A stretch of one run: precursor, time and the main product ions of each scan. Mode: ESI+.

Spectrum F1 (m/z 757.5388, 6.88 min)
strong (>30%): 255.232
medium (5-30%): 133.084 207.031 237.133 256.237 266.178 283.264 284.259 387.315 388.307 435.212 708.470 749.166 753.443 754.458 755.442 755.820 757.531

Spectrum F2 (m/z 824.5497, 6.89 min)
strong (>30%): 820.507 824.540
medium (5-30%): 270.016 283.262 309.280 346.239 495.707 728.496 772.457 792.291 801.416 803.393 804.972 811.020 820.578 821.498 821.592 822.872

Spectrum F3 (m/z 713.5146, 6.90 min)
strong (>30%): 255.232
medium (5-30%): 133.087 256.234 283.263 290.062 309.195 388.308 642.918 692.066 706.429
weak (<5%): 107.965 137.060 253.207 279.045 301.088 311.291 519.155 576.683

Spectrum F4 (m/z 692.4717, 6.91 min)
strong (>30%): 283.261 692.462
medium (5-30%): 171.138 175.004 233.049 257.240 284.264 372.826 463.247 464.248 556.284 647.336 665.893 672.746 688.517 689.455 689.518 690.877

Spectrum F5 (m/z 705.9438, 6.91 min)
strong (>30%): 283.264 703.476 705.947
medium (5-30%): 133.085 199.173 227.202 239.238 255.229 284.265 613.820 693.945 694.952 695.466 697.448 702.565 702.613 703.534 703.972

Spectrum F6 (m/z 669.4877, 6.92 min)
strong (>30%): 255.233
medium (5-30%): 133.087 161.117 177.108 256.234 257.244 283.262 309.276 353.215 366.965 387.311 459.286 646.376 669.481
weak (<5%): 199.102 400.939 587.013 666.388

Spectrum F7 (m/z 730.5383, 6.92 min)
strong (>30%): 255.233 256.234 283.263
medium (5-30%): 111.044 133.085 257.236 269.142 284.265 313.159 419.228 577.319 713.501 714.510 719.458 727.490 727.956 728.461 728.966

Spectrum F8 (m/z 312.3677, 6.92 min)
strong (>30%): 312.364
medium (5-30%): 250.953 253.248 271.132 286.090 310.349

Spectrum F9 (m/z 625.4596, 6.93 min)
strong (>30%): 255.232
medium (5-30%): 96.088 177.115 221.134 256.231 283.178 283.266 285.274 309.276 449.323 460.885 490.797 509.919 555.511 607.027 611.473 623.367 625.455

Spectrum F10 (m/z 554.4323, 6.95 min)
strong (>30%): 255.233
medium (5-30%): 177.108 256.234 265.249 283.257 537.402 538.405 554.427
weak (<5%): 155.076 221.135 230.947 241.140 270.252 299.257 327.198 509.434 543.404 544.401

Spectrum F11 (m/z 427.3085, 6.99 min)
strong (>30%): 427.304
medium (5-30%): 131.892 222.141 239.150 256.234 335.809 342.189 363.837 425.211

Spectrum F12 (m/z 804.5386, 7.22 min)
strong (>30%): 171.138 227.201 311.298 804.530
medium (5-30%): 133.086 147.097 155.140 172.144 177.112 200.169 219.220 222.132 227.265 228.203 285.182 287.143 775.964 788.698

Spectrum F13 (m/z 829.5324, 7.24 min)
strong (>30%): 171.138 227.201 826.547 827.048 827.552 829.525
medium (5-30%): 133.085 172.141 199.168 228.202 311.296 312.297 349.180 525.295 576.380 595.342 819.031 826.694

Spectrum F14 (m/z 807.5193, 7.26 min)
strong (>30%): 171.136 227.200 804.532 805.031 805.536 807.512
medium (5-30%): 133.085 172.141 177.111 199.170 228.203 269.134 311.290 349.179 393.219 481.257 796.028 798.488

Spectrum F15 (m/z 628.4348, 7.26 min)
strong (>30%): 283.263 311.294 628.426
medium (5-30%): 133.086 144.080 150.102 177.110 284.267 355.321 370.775 479.255 595.890 611.325 614.934 619.914 620.426 625.400 626.080

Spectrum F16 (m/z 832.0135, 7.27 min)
strong (>30%): 227.200 829.019 829.525 830.030 832.002
medium (5-30%): 171.137 172.137 228.203 311.292 312.301 349.175 787.480 821.520 822.018 828.054 828.501 828.548 829.438

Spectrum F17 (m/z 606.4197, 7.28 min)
strong (>30%): 283.263 606.415
medium (5-30%): 111.044 129.055 133.086 284.270 285.269 311.291 597.903 598.405 600.031 603.401 603.724
weak (<5%): 155.076 171.142 175.093 600.384 600.879

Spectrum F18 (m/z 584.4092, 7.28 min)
strong (>30%): 283.264 284.267 584.403
medium (5-30%): 89.061 133.086 177.112 243.125 287.157 311.296 370.198 435.221 562.308 575.888 576.382 577.389 578.369 578.868
weak (<5%): 109.063

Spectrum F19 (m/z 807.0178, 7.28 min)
strong (>30%): 171.138 227.200 311.294 804.529 805.038 807.006
medium (5-30%): 133.089 172.144 177.112 199.170 228.204 312.298 562.280 569.313 571.420 765.965 766.458 796.531

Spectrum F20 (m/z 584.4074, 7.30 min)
strong (>30%): 283.263 584.401
medium (5-30%): 133.087 284.266 575.887 576.387 576.887 578.366 578.865
weak (<5%): 99.045 199.099 199.167 305.160 312.299 546.342 579.860 581.387 581.724

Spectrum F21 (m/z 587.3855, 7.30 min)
strong (>30%): 283.263 584.398 584.902 585.409 587.381
medium (5-30%): 133.085 155.069 284.267 312.297 438.241 575.890 576.393 578.365 578.855 581.393 582.058 583.052 584.474

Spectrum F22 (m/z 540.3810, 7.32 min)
strong (>30%): 283.263 531.860 540.374
medium (5-30%): 133.085 284.267 532.360 532.863 534.338 534.842 535.337
weak (<5%): 177.109 285.267 311.293 327.194 347.177 435.218 445.236

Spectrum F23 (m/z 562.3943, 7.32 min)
strong (>30%): 283.264 553.870 554.375 562.387
medium (5-30%): 99.043 109.101 129.055 133.089 135.119 238.090 284.268 285.269 350.201 554.870 555.386 555.675 556.349 556.855

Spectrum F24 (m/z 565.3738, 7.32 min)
strong (>30%): 283.263 553.874 562.386 562.890 563.388 565.366
medium (5-30%): 199.090 207.068 284.267 293.682 305.169 554.376 554.874 556.347 556.849 557.362 562.307 563.493

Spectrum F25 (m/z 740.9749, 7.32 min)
strong (>30%): 171.138 227.201 311.295 738.494 738.998 740.969
medium (5-30%): 133.084 137.061 172.144 177.114 199.168 228.200 312.301 331.179 481.253 729.973 730.991 733.462

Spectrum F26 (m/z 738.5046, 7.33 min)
strong (>30%): 171.137 227.200 311.295 738.494
medium (5-30%): 130.060 133.086 172.142 199.166 228.206 254.138 281.048 283.167 287.143 531.292 729.971 730.480 730.988 732.443

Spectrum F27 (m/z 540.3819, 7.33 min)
strong (>30%): 283.264 531.862 534.343 540.374
medium (5-30%): 284.265 285.270 532.363 532.868 534.843 535.344
weak (<5%): 113.058 155.071 305.166 311.296 331.161 492.829 523.417 533.871

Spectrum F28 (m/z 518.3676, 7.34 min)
strong (>30%): 283.264 509.848 518.363
medium (5-30%): 284.267 510.350 510.848 512.325 512.829 513.337
weak (<5%): 133.088 284.321 347.170

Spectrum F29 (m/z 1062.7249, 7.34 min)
strong (>30%): 283.263 1062.710
medium (5-30%): 199.101 209.194 284.267 285.270 349.008 362.019 414.896 505.091 596.740 680.188 806.417 979.606 979.673 1013.997 1016.784 1045.694

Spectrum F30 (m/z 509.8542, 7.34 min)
strong (>30%): 283.262
medium (5-30%): 133.086 180.953 185.894 239.236 283.172 284.265 315.688 390.785 435.237 467.807 471.742 485.803 493.412 501.331 506.365 507.782 509.848

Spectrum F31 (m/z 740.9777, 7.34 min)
strong (>30%): 171.139 227.200 228.202 311.293 738.490 738.993
medium (5-30%): 111.116 133.085 312.300 347.172 463.253 526.296 699.923 729.971 730.488 731.487 732.455 733.456

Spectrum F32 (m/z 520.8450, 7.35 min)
strong (>30%): 283.263 284.265 512.323 512.827 520.839
medium (5-30%): 285.270 509.848 510.349 510.851 513.333 518.361 518.866
weak (<5%): 133.085 155.071 252.129 340.180 511.345 511.853

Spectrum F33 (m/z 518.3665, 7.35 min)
strong (>30%): 283.264 509.848 518.362
medium (5-30%): 284.268 510.348 510.853 512.327 512.822 513.330
weak (<5%): 130.062 133.087 260.106 285.272 371.239 415.293 435.208 482.573 509.959

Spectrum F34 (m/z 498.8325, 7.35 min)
strong (>30%): 283.263 498.826
medium (5-30%): 133.087 284.266 285.271 487.833 488.338 490.315 490.819 491.316 496.351 496.417 496.847
weak (<5%): 263.152 277.095 488.841 495.167

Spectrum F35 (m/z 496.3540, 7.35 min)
strong (>30%): 283.263 487.834 490.314
medium (5-30%): 133.085 240.242 284.267 315.692 479.391 488.338 488.832 490.813 496.350
weak (<5%): 274.142 285.267 318.183 371.250 479.834 491.314

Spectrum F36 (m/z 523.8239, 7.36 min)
strong (>30%): 283.262 512.327 512.828 520.839 521.340 523.820
medium (5-30%): 172.146 199.127 284.269 307.180 351.836 415.779 513.846 514.333 520.312 520.701 521.672 521.846

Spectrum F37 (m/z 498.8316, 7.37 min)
strong (>30%): 283.262 490.310 498.825
medium (5-30%): 99.043 133.085 239.247 284.269 285.165 487.836 488.335 488.839 490.815 496.349 496.852
weak (<5%): 216.079 240.140 491.316 496.421

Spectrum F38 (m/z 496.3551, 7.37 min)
strong (>30%): 283.264 487.834 488.338 490.313 496.350
medium (5-30%): 111.040 133.091 230.114 260.112 284.264 318.164 340.679 461.743 479.317 479.389 488.844 490.813 491.323

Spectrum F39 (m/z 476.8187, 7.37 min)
strong (>30%): 283.263
medium (5-30%): 284.267 305.159 456.809 465.822 466.325 468.301 468.796 469.304 469.809 474.329 476.812
weak (<5%): 109.104 133.083 219.105 221.149 285.267 459.392

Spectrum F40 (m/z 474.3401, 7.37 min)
strong (>30%): 283.263 465.820
medium (5-30%): 111.046 115.073 152.060 239.233 284.265 327.301 338.115 349.181 366.177 391.193 466.322 466.820 468.297 468.797 469.304 474.338

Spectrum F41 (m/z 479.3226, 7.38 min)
strong (>30%): 283.263 284.265 468.305 468.800 476.809
medium (5-30%): 133.086 221.226 240.248 274.132 285.270 410.848 413.103 469.293 473.108 476.282 476.704 477.311 477.815

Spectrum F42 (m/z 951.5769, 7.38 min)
strong (>30%): 951.565
medium (5-30%): 200.183 283.269 310.282 509.744 514.120 627.296 642.893 669.279 683.832 689.276 712.885 842.464 891.566 896.431 931.956 949.512 949.800

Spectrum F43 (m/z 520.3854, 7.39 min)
strong (>30%): 283.264 511.869
medium (5-30%): 133.084 181.196 274.182 284.266 415.726 433.729 464.858 497.262 509.843 511.982 512.363 512.864 514.337 514.838 517.361 518.765

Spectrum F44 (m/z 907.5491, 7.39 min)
strong (>30%): 907.539
medium (5-30%): 255.228 305.152 310.363 444.025 721.943 776.422 788.965 813.110 824.311 830.160 864.512 865.465 873.520 876.528 892.234 895.408 904.898

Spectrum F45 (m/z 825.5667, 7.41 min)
strong (>30%): 283.263 311.294
medium (5-30%): 133.085 243.116 284.267 312.296 327.290 808.835 819.040 819.560 821.524 825.560
weak (<5%): 177.113 305.165 610.878 755.946 769.342 801.788

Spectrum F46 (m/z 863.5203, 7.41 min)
strong (>30%): 863.510
medium (5-30%): 155.993 171.136 177.114 199.166 255.230 256.235 269.135 436.711 723.333 753.433 764.074 795.961 806.422 822.000 825.418 839.178 861.250

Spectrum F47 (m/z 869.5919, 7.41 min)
strong (>30%): 283.262
medium (5-30%): 133.086 189.046 204.087 227.199 267.010 284.267 311.295 396.849 415.336 438.227 803.529 804.517 863.063 863.580 866.506 867.534 869.591

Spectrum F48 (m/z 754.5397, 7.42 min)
strong (>30%): 283.263 754.530
medium (5-30%): 133.088 155.068 284.266 311.296 312.300 737.503 738.508 752.956
weak (<5%): 177.110 287.149 291.757 305.158 369.895 503.243 752.431 753.014

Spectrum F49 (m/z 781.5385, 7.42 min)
strong (>30%): 283.264 284.265
medium (5-30%): 124.081 133.089 305.158 311.295 318.155 331.176 393.209 479.072 744.964 755.847 775.020 775.512 776.528 777.487 777.978 781.531

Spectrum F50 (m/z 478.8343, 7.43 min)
strong (>30%): 283.261 470.317 478.831
medium (5-30%): 155.075 217.106 234.938 258.176 284.267 342.693 437.232 459.823 467.841 468.342 468.842 470.817 471.309 476.338 476.848

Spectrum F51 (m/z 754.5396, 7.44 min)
strong (>30%): 283.264 737.508 754.532
medium (5-30%): 284.267 311.297 738.508
weak (<5%): 111.046 285.268 287.145 739.514

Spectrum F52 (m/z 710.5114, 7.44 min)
strong (>30%): 283.262 693.480 694.483 710.505
medium (5-30%): 99.043 111.047 125.055 136.937 155.073 177.114 284.265 305.154 307.177 311.294 349.192 613.909 634.387 686.909

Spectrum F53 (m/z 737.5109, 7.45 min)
strong (>30%): 283.265
medium (5-30%): 99.043 221.139 227.198 284.267 287.153 288.149 311.295 312.292 656.392 730.990 731.495 732.004 732.482 733.461 733.958 734.442 735.468

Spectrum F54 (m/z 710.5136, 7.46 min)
strong (>30%): 283.263 693.476
medium (5-30%): 133.090 199.165 227.200 284.268 285.269 311.294 312.300 694.481
weak (<5%): 177.110 287.154 363.894 389.318 594.416 685.742 695.483 696.491

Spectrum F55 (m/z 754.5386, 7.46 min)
strong (>30%): 283.263 737.505 754.532
medium (5-30%): 99.046 127.071 195.121 221.132 227.198 282.697 284.265 311.289 498.145 543.386 694.344 738.510 739.515 751.433 752.440

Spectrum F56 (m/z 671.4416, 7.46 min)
strong (>30%): 671.434
medium (5-30%): 199.165 311.297 415.190 667.941
weak (<5%): 95.085 227.206 286.255 361.210 388.850 417.341 591.342 650.480 652.370 655.624 656.443 663.927 664.972

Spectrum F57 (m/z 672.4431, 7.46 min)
strong (>30%): 672.436
medium (5-30%): 133.086 183.212 227.201 228.197 251.076 311.292 312.300 333.263 500.793 587.264 620.929 640.375 656.937 664.957 665.955 666.443 667.426

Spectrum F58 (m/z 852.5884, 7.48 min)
strong (>30%): 198.087 221.144 227.203 241.260 243.120 283.264 377.200 486.196 595.329 659.712 668.900 699.203 776.738 838.908 841.541 843.804 848.535 848.634

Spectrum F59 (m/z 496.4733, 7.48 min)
strong (>30%): 496.473
medium (5-30%): 171.139 494.455
weak (<5%): 105.036 120.105 121.098 127.109 172.141 181.043 199.172 228.224 248.939 265.164 283.289 324.323 326.335 381.685 493.304

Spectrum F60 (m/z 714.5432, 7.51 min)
strong (>30%): 283.262 284.265 714.536
medium (5-30%): 151.098 199.171 200.169 227.198 228.209 255.229 285.267 312.297 462.273 661.082 687.070 697.511 698.519 709.434 711.457

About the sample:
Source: Homo sapiens
Mass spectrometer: maXis
Study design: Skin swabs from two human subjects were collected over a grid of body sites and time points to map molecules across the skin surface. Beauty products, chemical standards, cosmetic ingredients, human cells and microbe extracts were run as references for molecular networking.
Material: skin swab
Data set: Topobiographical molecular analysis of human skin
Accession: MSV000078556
